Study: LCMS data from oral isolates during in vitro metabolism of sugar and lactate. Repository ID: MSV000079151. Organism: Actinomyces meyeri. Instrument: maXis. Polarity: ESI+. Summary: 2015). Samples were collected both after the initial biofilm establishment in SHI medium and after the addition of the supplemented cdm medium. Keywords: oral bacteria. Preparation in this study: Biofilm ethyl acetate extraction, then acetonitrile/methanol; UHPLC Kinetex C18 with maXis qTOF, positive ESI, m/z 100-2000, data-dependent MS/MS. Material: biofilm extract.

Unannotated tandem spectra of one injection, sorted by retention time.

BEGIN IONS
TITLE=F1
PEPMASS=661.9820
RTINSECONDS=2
278.280 85
282.077 81
288.910 72
327.236 91
343.224 101
453.813 57
467.761 70
553.216 62
567.755 64
575.698 62
589.764 57
600.786 60
604.543 78
615.732 68
629.642 57
632.106 81
641.488 78
659.985 999
END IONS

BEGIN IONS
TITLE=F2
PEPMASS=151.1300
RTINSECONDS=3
89.068 56
110.009 98
110.969 87
119.068 86
120.077 163
121.091 108
122.094 79
128.014 70
132.006 105
132.079 70
134.095 389
134.938 69
135.080 87
135.105 999
136.110 113
151.129 313
END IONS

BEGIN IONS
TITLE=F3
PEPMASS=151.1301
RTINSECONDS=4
104.051 42
110.974 52
111.965 42
120.081 91
122.094 51
128.912 56
132.004 135
134.097 280
135.009 52
135.104 999
136.108 64
148.111 48
151.134 157
END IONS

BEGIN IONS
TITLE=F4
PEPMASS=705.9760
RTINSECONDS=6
306.869 115
310.976 111
431.952 117
457.330 113
471.042 111
518.846 113
519.218 145
533.946 104
582.008 134
597.143 130
602.018 109
617.961 100
622.019 194
644.008 999
645.013 151
645.996 96
649.086 96
705.979 302
END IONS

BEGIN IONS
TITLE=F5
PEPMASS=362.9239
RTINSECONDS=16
98.920 734
112.897 860
158.965 752
172.982 708
180.903 993
196.876 727
209.132 367
226.954 531
232.898 746
234.890 734
240.966 626
244.870 474
245.138 424
262.846 436
270.874 999
280.090 613
305.908 392
322.844 424
END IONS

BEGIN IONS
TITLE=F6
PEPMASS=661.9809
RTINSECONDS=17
140.071 116
164.930 216
180.898 155
196.878 134
203.051 208
219.023 341
244.877 110
288.113 112
312.791 107
320.809 122
338.819 103
364.826 103
365.114 225
410.857 100
480.726 109
497.888 103
659.982 999
661.976 150
END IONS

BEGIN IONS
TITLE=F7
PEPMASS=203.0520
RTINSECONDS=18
95.062 64
98.990 40
114.036 41
118.088 44
123.055 59
125.066 46
134.101 50
140.076 42
160.954 52
164.929 107
166.934 48
169.088 53
174.114 40
178.972 44
185.078 40
187.117 53
201.241 42
203.052 999
END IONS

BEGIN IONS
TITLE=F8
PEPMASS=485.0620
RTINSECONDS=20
118.086 222
142.947 195
184.988 168
192.025 129
203.051 307
205.067 123
224.977 139
225.945 145
229.032 268
247.039 633
261.057 999
267.122 127
289.998 235
304.812 131
329.197 125
365.105 224
366.106 133
387.027 181
END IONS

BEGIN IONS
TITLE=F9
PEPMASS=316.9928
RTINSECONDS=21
118.088 146
118.923 144
135.000 194
136.931 999
154.941 696
155.995 149
189.013 228
190.970 211
198.024 155
202.108 161
219.034 140
226.959 388
229.029 198
244.970 527
245.072 144
261.057 198
262.986 233
285.275 161
END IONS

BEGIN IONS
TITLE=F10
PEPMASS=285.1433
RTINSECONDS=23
101.056 31
109.080 24
123.076 31
129.065 38
145.047 32
149.069 66
153.069 37
154.072 87
155.080 115
157.045 28
162.022 27
185.092 136
186.089 25
192.026 24
255.132 32
256.139 24
259.209 23
285.144 999
END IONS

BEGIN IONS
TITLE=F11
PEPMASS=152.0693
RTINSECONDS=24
94.063 41
103.051 41
107.072 66
110.974 76
119.017 43
120.082 106
128.986 65
134.059 62
134.096 114
135.104 482
136.109 224
146.998 44
150.127 999
END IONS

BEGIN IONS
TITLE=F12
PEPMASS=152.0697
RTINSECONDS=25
96.013 44
110.054 43
119.016 80
120.080 106
126.056 40
134.058 105
134.096 193
135.103 676
136.108 112
139.095 43
148.110 44
150.127 999
END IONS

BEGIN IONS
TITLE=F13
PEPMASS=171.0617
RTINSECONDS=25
106.066 114
110.021 91
113.069 111
124.073 165
125.079 96
130.157 98
133.013 129
134.059 733
135.006 91
137.044 100
139.003 103
139.981 108
150.055 91
152.022 91
152.071 999
153.044 90
154.124 93
171.062 423
END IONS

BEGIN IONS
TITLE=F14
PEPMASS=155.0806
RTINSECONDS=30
94.015 114
97.076 101
98.063 90
100.958 79
107.048 91
110.088 82
116.983 72
120.932 101
121.080 88
125.067 90
127.090 78
135.039 91
136.072 78
136.932 63
137.107 79
155.082 999
END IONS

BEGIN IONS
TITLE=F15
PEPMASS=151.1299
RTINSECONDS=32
78.963 48
93.068 43
106.066 49
107.069 46
110.973 57
114.967 63
118.064 46
120.083 44
124.015 47
132.003 52
134.096 191
135.104 999
136.109 139
136.928 46
148.114 45
151.130 253
END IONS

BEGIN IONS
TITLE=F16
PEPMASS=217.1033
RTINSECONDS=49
121.987 78
131.006 88
132.003 79
136.931 86
148.007 95
149.057 75
149.967 92
154.941 79
163.038 85
166.128 97
174.995 129
177.121 92
191.013 97
193.007 102
194.967 72
197.090 83
207.050 97
217.103 999
END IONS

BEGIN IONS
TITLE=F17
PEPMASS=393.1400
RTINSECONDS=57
129.021 363
139.010 119
147.033 100
157.017 248
175.027 230
193.041 164
201.078 88
247.082 262
248.092 173
265.095 225
275.078 441
276.085 132
293.089 999
307.047 107
311.103 218
340.997 89
348.004 96
390.705 89
END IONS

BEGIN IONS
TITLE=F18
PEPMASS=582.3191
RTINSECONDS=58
129.062 133
129.100 507
160.984 114
211.973 112
212.112 155
226.160 116
240.136 278
250.089 114
270.127 149
321.979 135
439.429 114
446.499 129
469.023 121
477.300 131
530.507 139
537.497 121
558.011 180
582.321 999
END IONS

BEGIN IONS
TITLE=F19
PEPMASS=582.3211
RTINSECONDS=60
110.075 137
129.065 209
129.103 731
195.110 131
196.113 229
215.137 161
225.123 153
240.131 212
245.920 133
254.149 140
258.892 157
371.994 192
413.980 150
420.019 137
456.105 159
459.021 133
462.567 146
582.324 999
END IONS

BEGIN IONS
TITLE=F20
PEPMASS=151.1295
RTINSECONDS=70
91.055 99
96.075 74
112.013 82
119.072 69
120.080 115
120.112 78
128.016 70
132.007 85
132.961 79
134.094 301
134.893 86
135.043 69
135.103 999
136.107 219
136.156 70
139.006 90
148.111 89
151.133 271
END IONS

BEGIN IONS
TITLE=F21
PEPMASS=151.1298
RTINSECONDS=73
54.034 101
112.955 55
116.057 80
118.071 109
120.081 175
121.086 92
122.097 103
128.018 65
132.000 69
132.083 96
134.062 71
134.097 594
134.935 76
135.103 999
136.107 175
137.107 73
149.057 99
151.128 291
END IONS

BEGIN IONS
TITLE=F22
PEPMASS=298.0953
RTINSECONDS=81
94.038 102
111.082 59
119.039 62
135.120 62
136.062 999
136.981 55
137.063 177
145.032 80
164.091 350
165.093 99
227.128 58
232.932 68
245.071 63
261.937 61
265.249 56
280.892 59
296.134 149
298.099 232
END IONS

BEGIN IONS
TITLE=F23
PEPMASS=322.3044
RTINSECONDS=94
129.933 81
130.071 103
130.159 999
131.162 187
164.985 163
172.082 87
172.119 99
184.945 94
215.050 78
218.043 104
229.151 87
269.225 87
283.174 104
287.231 78
305.246 122
307.159 87
311.193 150
317.109 129
END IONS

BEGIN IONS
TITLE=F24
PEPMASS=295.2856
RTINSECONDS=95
91.053 127
120.080 114
123.115 112
130.159 999
131.162 120
139.004 114
154.941 95
161.097 152
163.153 102
167.147 114
181.054 141
191.991 106
229.989 129
234.873 123
247.239 106
257.242 98
293.103 96
293.164 102
END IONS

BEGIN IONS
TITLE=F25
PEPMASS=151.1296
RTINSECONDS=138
88.965 91
106.060 70
107.073 76
108.078 80
110.975 72
115.060 77
118.968 55
120.079 167
122.033 85
122.081 74
132.004 66
132.060 72
134.095 259
135.103 999
136.106 164
145.063 54
149.021 81
151.129 234
END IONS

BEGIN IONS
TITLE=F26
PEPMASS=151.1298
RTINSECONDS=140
94.069 58
100.956 69
120.101 74
122.059 86
122.097 65
123.095 53
128.022 66
132.002 187
133.087 47
134.096 192
135.104 999
136.107 170
151.132 409
END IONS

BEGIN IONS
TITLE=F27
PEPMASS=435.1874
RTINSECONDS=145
125.028 218
143.037 578
153.024 258
161.048 483
171.031 407
189.041 651
207.050 393
211.096 183
235.048 175
257.099 224
275.119 344
293.124 294
303.111 514
304.111 215
321.119 999
339.131 375
340.086 224
343.766 161
END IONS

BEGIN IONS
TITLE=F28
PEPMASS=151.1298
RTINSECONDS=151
98.976 61
116.998 72
120.079 158
128.988 151
132.014 68
132.079 72
134.097 527
134.937 42
135.076 64
135.104 999
136.106 82
148.114 132
151.132 371
END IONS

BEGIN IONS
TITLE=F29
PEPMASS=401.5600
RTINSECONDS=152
101.108 301
129.102 676
185.161 999
186.167 301
213.159 816
227.963 292
241.122 297
244.125 471
254.153 358
292.960 279
316.177 288
336.652 319
356.991 331
366.993 323
377.997 493
381.131 314
387.009 288
394.163 279
END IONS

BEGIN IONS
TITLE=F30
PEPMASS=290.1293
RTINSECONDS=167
95.059 111
103.053 383
110.070 219
120.079 999
121.086 261
139.048 87
156.076 248
168.977 91
176.084 102
210.053 87
221.102 90
246.048 107
249.095 144
259.754 113
267.108 263
267.148 97
285.120 185
290.131 183
END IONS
